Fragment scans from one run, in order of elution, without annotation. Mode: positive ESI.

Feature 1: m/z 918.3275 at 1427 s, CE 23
228.9604:100 228.9728:96 258.8787:99 295.7747:82 609.2775:100

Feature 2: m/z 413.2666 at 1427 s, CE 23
71.0712:21 119.8540:19 135.9568:21 228.9656:32 413.2656:100

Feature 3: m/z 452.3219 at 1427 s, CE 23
52.0487:57 202.0894:100 264.9012:50 418.3419:57

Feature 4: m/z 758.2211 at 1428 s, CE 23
91.8882:6 149.0450:9 200.8689:6 221.0850:15 225.0430:7 228.9638:6 239.0954:14 281.0508:37 295.1032:9 299.0616:100 341.0185:9 355.0696:43 359.0284:38 394.4192:6 415.0362:40 429.0884:61 473.4513:7 503.1074:54

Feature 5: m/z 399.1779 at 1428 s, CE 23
50.3718:2 52.4256:2 53.7348:2 79.7092:2 104.2339:2 174.5731:2 399.1775:100

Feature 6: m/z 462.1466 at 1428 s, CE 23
54.9847:25 131.9305:26 182.7915:28 228.9715:100 404.2556:28 427.4367:33

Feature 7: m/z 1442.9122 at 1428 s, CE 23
154.1449:100 264.1909:75 506.7660:91 594.4312:91 714.5676:86 774.9664:83 1203.7375:85 1416.3824:99 1420.4576:96

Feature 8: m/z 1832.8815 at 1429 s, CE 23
176.9120:79 180.9031:86 234.2272:86 252.4835:81 255.4810:96 262.0743:94 289.3310:87 854.4929:87 895.3596:100 948.3307:90 1401.3140:95 1658.0248:97

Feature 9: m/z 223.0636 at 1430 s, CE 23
50.9412:21 132.0781:24 223.0637:100

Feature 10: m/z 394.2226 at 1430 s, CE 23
103.9136:87 153.1046:80 167.0766:82 170.1123:81 228.9624:100 276.2653:78

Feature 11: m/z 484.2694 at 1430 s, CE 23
69.0978:29 85.0735:26 165.7962:26 228.9646:61 400.4086:24 484.2752:100

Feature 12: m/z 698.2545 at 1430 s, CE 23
80.9481:86 91.0627:64 202.0894:100 210.9006:55 216.0719:50 221.0852:66 314.1826:52 369.1228:64 456.6766:55

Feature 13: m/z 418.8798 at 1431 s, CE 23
64.3511:30 69.3960:36 84.7260:30 104.1949:31 120.4885:30 124.5313:28 164.2313:29 228.9563:52 228.9717:100 282.9052:33

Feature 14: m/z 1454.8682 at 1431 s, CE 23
286.2658:84 534.5898:96 670.5753:100 842.2857:93

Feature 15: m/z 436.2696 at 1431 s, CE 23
89.0923:67 151.8772:63 228.9649:100 235.1066:56 262.0926:58 270.0083:59 270.0303:62 292.1932:66 316.7391:60

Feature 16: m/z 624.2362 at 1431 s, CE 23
69.0920:83 197.1659:79 228.9677:94 241.2487:100 368.2597:87

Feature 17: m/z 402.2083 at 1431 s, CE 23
60.0103:76 60.8914:85 188.8845:92 273.9899:100 292.1838:85

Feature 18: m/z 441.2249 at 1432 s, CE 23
54.9941:4 224.9877:3 227.0947:5 417.0509:3 441.2247:100

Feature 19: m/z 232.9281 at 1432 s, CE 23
75.9286:64 88.9784:77 126.0313:54 164.0717:74 182.8821:51 192.0441:54 197.1205:63 202.0894:100 228.9671:76 230.1310:59

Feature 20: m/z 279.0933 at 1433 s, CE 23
60.0867:5 70.9451:5 74.9542:5 79.0042:5 150.1335:5 202.0893:9 228.9714:7 279.0932:100

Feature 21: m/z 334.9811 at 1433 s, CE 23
61.4032:63 77.0550:63 115.2716:65 120.3275:71 123.4920:71 205.0236:100 207.6805:65 221.1511:62 277.5175:80

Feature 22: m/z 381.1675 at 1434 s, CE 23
228.9676:12 289.6954:5 301.2755:5 346.2975:5 381.1672:100

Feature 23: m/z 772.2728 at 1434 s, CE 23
80.9478:73 160.0285:51 167.9864:51 181.9512:53 202.0894:100 228.9659:57 562.6998:49

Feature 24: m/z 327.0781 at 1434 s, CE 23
202.0893:52 253.8155:25 321.7625:25 327.0780:100

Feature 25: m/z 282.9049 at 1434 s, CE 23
56.6980:86 65.3259:80 87.5465:81 156.5731:100 162.5574:88 228.9657:97 241.5156:90 251.2413:100

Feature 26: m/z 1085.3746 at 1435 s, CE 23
202.0894:100 270.0592:50 426.7236:55 445.3208:63 546.0993:55

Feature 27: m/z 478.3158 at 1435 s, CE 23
181.2113:26 228.9600:100 228.9754:65 270.9807:24 344.0782:31

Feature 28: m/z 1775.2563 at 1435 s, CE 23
155.7735:22 169.2086:18 202.0892:37 228.9629:100 230.2598:21 263.9000:17 550.8599:23 606.2405:22 787.5693:21 821.1907:20 938.6210:20 951.4826:24

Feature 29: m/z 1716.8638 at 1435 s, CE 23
168.3690:86 205.4423:72 222.8198:72 246.9967:73 339.0010:76 339.4469:74 1180.7129:100

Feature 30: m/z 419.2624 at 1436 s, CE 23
52.0092:89 153.8512:100 229.9550:77 331.0661:83 332.9870:75

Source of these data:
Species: Homo sapiens
MS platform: Thermo Orbitrap Exploris 240
Sample: material: cultured fibroblast cells; time: 72 hours post infection; strain: HFF-hTERT fibroblasts; treatment: HCMV infection (TB40/E-GFP); chromatography: Reversed phase; Phenomenex Kinetex C18 (100 x 2.1mm,2.6um)
Study: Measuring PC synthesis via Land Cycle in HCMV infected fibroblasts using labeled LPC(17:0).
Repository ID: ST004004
